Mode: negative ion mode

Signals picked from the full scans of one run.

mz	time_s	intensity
637.148	963	1.2e1
190.887	963	1.0e1
214.833	964	2.1e1
691.535	964	8.1e0
321.216	964	4.1e0
201.856	965	1.8e1
236.816	965	1.1e1
223.796	965	1.1e1
240.873	966	1.3e1
238.864	966	9.6e0
134.895	967	2.9e1
132.868	967	1.4e1
716.182	968	4.1e0
384.704	969	1.3e1
789.207	969	1.2e1
397.227	969	1.1e1
125.928	969	1.1e1
260.813	969	8.1e0
238.829	969	5.1e0
234.817	970	1.9e1
158.892	970	1.9e1
134.867	970	1.0e1
593.139	970	9.1e0
811.201	970	8.1e0
322.714	970	5.1e0
216.849	971	2.0e1
161.896	972	2.1e1
102.934	972	1.3e1
1003.253	972	7.1e0
242.861	972	6.1e0
183.855	972	5.1e0
146.895	973	2.3e1
926.225	973	2.0e1
178.846	974	1.9e1
399.694	974	8.1e0
125.934	974	7.9e0
726.608	974	5.1e0
283.786	975	1.6e1
176.844	975	1.5e1
197.010	975	5.1e0
127.895	975	3.0e0
653.266	976	7.1e0
741.194	976	4.1e0
180.841	977	1.3e1
242.816	977	8.5e0
161.890	978	1.6e1
927.217	978	9.1e0
278.993	979	6.1e0
425.361	981	1.2e1
156.897	982	1.9e1
517.122	982	5.1e0
402.691	982	3.0e0
162.896	983	2.0e1
216.852	983	1.7e1
425.256	983	7.1e0
421.218	983	6.3e0
577.169	983	5.3e0
284.780	984	1.1e1
188.888	984	8.6e0
713.174	985	2.4e1
182.990	985	2.3e1
142.884	985	1.7e1
236.820	985	9.7e0
169.875	985	9.1e0
280.780	985	8.1e0
234.820	986	2.6e1
118.928	986	1.8e1
381.709	986	1.7e1
384.702	987	2.0e1
144.888	987	2.0e1
158.892	987	1.5e1
114.935	987	1.3e1
198.863	987	1.3e1
278.780	987	1.1e1
116.756	987	3.0e0
691.528	988	8.1e0
258.812	988	8.1e0
154.945	988	5.1e0
283.782	989	2.4e1
293.178	989	1.8e1
926.225	989	1.7e1
161.892	989	1.2e1
125.904	989	1.0e1
279.787	989	5.1e0
159.893	990	1.8e1
714.177	990	1.5e1
176.844	990	1.3e1
162.892	991	2.8e1
669.452	991	1.5e1
185.865	991	7.1e0
178.843	992	2.3e1
485.288	992	1.9e1
293.171	992	1.6e1
669.464	992	1.5e1
146.898	992	1.3e1
135.905	993	9.7e0
278.989	993	8.1e0
637.150	995	9.1e0
483.629	995	8.1e0
189.863	995	8.1e0
